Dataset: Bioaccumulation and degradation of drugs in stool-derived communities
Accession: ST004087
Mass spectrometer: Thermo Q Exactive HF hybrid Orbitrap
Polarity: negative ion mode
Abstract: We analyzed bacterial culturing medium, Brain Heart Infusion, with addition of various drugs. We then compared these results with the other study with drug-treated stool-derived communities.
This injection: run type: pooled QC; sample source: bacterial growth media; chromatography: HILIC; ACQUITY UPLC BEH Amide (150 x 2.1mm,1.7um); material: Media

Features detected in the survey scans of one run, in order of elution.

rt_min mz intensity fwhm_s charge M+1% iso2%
2.59 682.379 1.3e6 2 1 34 -
2.59 440.252 1.1e6 2 - - -
2.59 187.941 8.9e5 2 - - -
2.59 583.310 8.0e5 3 1 27 -
2.59 275.089 7.3e5 2 - - -
2.59 205.065 7.1e5 3 - - -
2.59 85.028 6.4e5 4 - - -
2.59 325.065 4.3e5 3 - - -
2.59 470.189 3.9e5 2 - - -
2.59 232.932 3.8e5 3 - - -
2.59 317.099 3.7e5 1 - - -
2.59 359.056 2.0e5 4 - - -
2.59 371.194 1.8e5 4 - - -
2.60 191.028 1.0e6 6 - - -
2.60 666.348 9.5e5 3 1 44 -
2.60 353.157 7.2e5 2 - - -
2.60 335.146 3.0e5 3 - - -
2.60 273.942 2.3e5 3 - - -
2.61 188.092 8.8e5 4 1 16 -
2.61 129.018 7.4e5 7 - - -
2.61 292.131 5.0e5 2 - - -
2.61 704.310 4.4e5 3 1 53 -
2.61 435.200 4.1e5 2 - - -
2.61 191.063 3.9e5 2 - - -
2.61 774.333 3.9e5 2 1 35 -
2.61 132.066 2.8e5 2 - - -
2.61 241.080 2.3e5 2 - - -
2.61 343.199 2.2e5 5 - - -
2.61 327.117 1.9e5 3 - - -
2.61 111.029 1.2e5 3 - - -
2.62 447.192 1.1e6 2 1 19 -
2.62 302.172 8.0e5 2 - - -
2.62 640.332 6.7e5 2 1 38 -
2.62 576.235 6.1e5 2 - - -
2.62 159.040 3.9e5 2 - - -
2.62 286.104 3.2e5 2 - - -
2.62 333.973 2.6e5 2 - - -
2.62 473.153 2.1e5 3 - - -
2.62 233.078 2.0e5 2 - - -
2.62 147.040 2.0e5 2 - - -
2.62 60.766 2.0e5 2 - - -
2.62 311.050 1.8e5 2 - - -
2.62 60.765 1.6e5 2 - - -
2.62 431.142 1.1e6 2 - - -
2.62 351.105 6.2e5 2 - - -
2.62 329.060 5.2e5 2 - - -
2.62 261.073 4.7e5 2 - - -
2.62 104.034 4.1e5 2 - - -
2.62 407.168 3.6e5 3 - - -
2.62 314.993 3.5e5 2 - - -
2.62 129.102 3.3e5 2 - - -
2.62 349.162 3.0e5 12 - - -
2.62 406.183 2.8e5 2 - - -
2.62 283.055 2.4e5 2 - - -
2.62 64.783 2.3e5 2 - - -
2.62 153.066 2.2e5 2 - - -
2.62 399.273 2.2e5 3 - - -
2.62 64.782 2.0e5 3 - - -
2.62 715.280 1.4e5 2 - - -
2.62 469.206 1.4e5 2 - - -
2.62 287.087 1.4e5 2 - - -
2.62 503.200 1.2e5 3 - - -
2.63 475.205 7.6e5 2 - - -
2.63 433.194 3.5e5 2 - - -
2.63 373.123 2.8e5 2 - - -
2.63 190.928 2.6e5 12 - - -
2.63 245.078 2.2e5 10 - - -
2.63 274.130 1.6e5 2 - - -
2.64 854.428 3.9e5 2 - - -
2.64 576.272 3.1e5 2 - - -
2.64 277.123 2.1e5 2 - - -
2.64 146.938 1.5e5 5 - - -
2.64 331.113 6.4e5 2 - - -
2.64 275.071 5.3e5 2 - - -
2.64 435.246 4.6e5 2 - - -
2.64 242.126 2.9e5 2 - - -
2.64 364.199 1.7e5 2 - - -
2.64 474.221 1.7e5 2 - - -
2.64 402.150 1.4e5 2 - - -
2.64 327.168 1.3e5 5 - - -
2.65 395.131 7.5e5 3 - - -
2.65 355.199 4.6e5 2 - - -
2.65 331.171 3.8e5 4 - - -
2.65 439.194 2.7e5 2 - - -
2.65 473.225 1.9e5 2 - - -
2.65 218.116 1.5e5 2 - - -
2.65 135.001 1.4e5 2 - - -
2.65 356.019 1.3e5 2 - - -
2.66 315.093 1.2e6 2 - - -
2.66 436.158 1.0e6 2 - - -
2.66 281.114 9.1e5 2 - - -
2.66 209.066 6.8e5 4 - - -
2.66 191.763 4.2e5 5 - - -
2.66 190.279 3.6e5 5 - - -
2.66 415.140 3.6e5 3 - - -
2.66 163.024 3.4e5 3 - - -
2.66 215.115 2.5e5 2 - - -
2.66 202.035 2.4e5 3 - - -
2.66 372.139 2.4e5 2 - - -
2.66 187.072 2.2e5 3 - - -
2.66 365.157 2.0e5 2 - - -
2.66 313.078 1.9e5 2 - - -
2.66 156.066 1.3e6 2 - - -
2.66 87.008 1.3e6 6 - - -
2.66 360.178 1.2e6 3 1 19 -
2.66 412.220 1.2e6 4 1 26 -
2.66 316.115 1.1e6 2 - - -
2.66 387.061 1.0e6 2 - - -
2.66 227.104 9.9e5 3 - - -
2.66 229.047 9.8e5 2 - - -
2.66 329.183 8.2e5 2 - - -
2.66 262.087 8.0e5 2 - - -
2.66 354.141 6.8e5 2 - - -
2.66 130.061 6.4e5 2 - - -
2.66 265.094 6.1e5 3 - - -
2.66 332.183 5.9e5 2 - - -
2.66 424.032 5.8e5 3 - - -
2.66 383.168 5.8e5 2 - - -
2.66 314.100 5.6e5 2 - - -
2.66 131.034 5.2e5 3 - - -
2.66 205.035 4.8e5 7 - - -
2.66 144.030 4.6e5 3 - - -
2.66 310.097 4.3e5 3 - - -
2.66 261.979 4.3e5 2 - - -
2.66 440.081 4.3e5 2 - - -
2.66 454.205 4.2e5 3 - - -
2.66 178.384 4.1e5 2 - - -
2.66 333.016 3.9e5 2 - - -
2.66 179.731 3.9e5 2 - - -
2.66 171.041 3.7e5 3 - - -
2.66 284.045 3.3e5 2 - - -
2.66 317.098 3.2e5 3 - - -
2.66 218.103 3.1e5 2 - - -
2.66 367.105 3.0e5 2 - - -
2.66 245.126 3.0e5 3 - - -
2.66 353.048 3.0e5 2 - - -
2.66 89.781 2.9e5 2 - - -
2.66 89.780 2.8e5 2 - - -
2.66 198.970 2.7e5 3 - - -
2.66 219.051 2.3e5 2 - - -
2.66 393.152 2.2e5 2 - - -
2.66 433.158 2.0e5 2 - - -
2.66 276.073 1.9e5 5 - - -
2.66 247.043 1.8e5 2 - - -
2.66 207.051 1.8e5 6 - - -
2.66 221.066 1.6e5 3 - - -
2.66 486.257 1.6e5 4 - - -
2.66 468.221 1.4e5 4 - - -
2.67 278.981 1.2e6 2 - - -
2.67 230.067 1.2e6 2 - - -
2.67 424.194 1.2e6 3 1 18 -
2.67 278.125 1.0e6 3 - - -
2.67 279.099 9.4e5 3 - - -
2.67 626.298 8.8e5 2 1 39 -
2.67 330.077 8.7e5 3 - - -
2.67 458.189 7.9e5 2 - - -
2.67 410.131 7.5e5 2 - - -
2.67 522.231 7.3e5 2 - - -
2.67 560.240 6.8e5 2 1 29 -
2.67 196.072 6.0e5 2 - - -
2.67 284.137 4.8e5 2 - - -
2.67 498.231 4.7e5 3 - - -
2.67 399.188 4.5e5 3 - - -
2.67 245.186 4.0e5 5 - - -
2.67 338.136 3.9e5 2 - - -
2.67 283.153 3.8e5 2 - - -
2.67 410.178 3.7e5 3 - - -
2.67 131.045 3.3e5 2 - - -
2.67 275.089 2.9e5 3 - - -
2.67 443.215 2.7e5 3 - - -
2.67 243.018 2.6e5 3 - - -
2.67 166.017 2.6e5 2 - - -
2.67 326.125 2.6e5 2 - - -
2.67 351.087 2.6e5 2 - - -
2.67 234.062 2.5e5 4 - - -
2.67 313.116 2.4e5 2 - - -
2.67 376.136 2.4e5 3 - - -
2.67 272.089 2.4e5 3 - - -
2.67 272.077 2.3e5 3 - - -
2.67 200.056 2.3e5 4 - - -
2.67 245.045 2.3e5 3 - - -
2.67 385.173 2.3e5 2 - - -
2.67 529.263 2.1e5 3 - - -
2.67 398.204 1.9e5 5 - - -
2.67 733.291 1.8e5 2 - - -
2.67 117.074 1.7e5 11 - - -
2.67 472.242 1.6e5 8 - - -
2.68 345.104 1.3e6 2 - - -
2.68 525.232 1.1e6 2 - - -
2.68 504.147 1.0e6 2 - - -
2.68 470.152 7.8e5 2 - - -
2.68 130.050 6.4e5 3 - - -
2.68 422.142 6.4e5 2 - - -
2.68 446.142 6.1e5 2 - - -
2.68 484.215 5.0e5 2 - - -
2.68 155.046 4.6e5 3 - - -
2.68 232.931 4.1e5 5 - - -
2.68 371.266 3.8e5 4 - - -
2.68 298.070 3.3e5 2 - - -
2.68 357.251 3.1e5 3 - - -
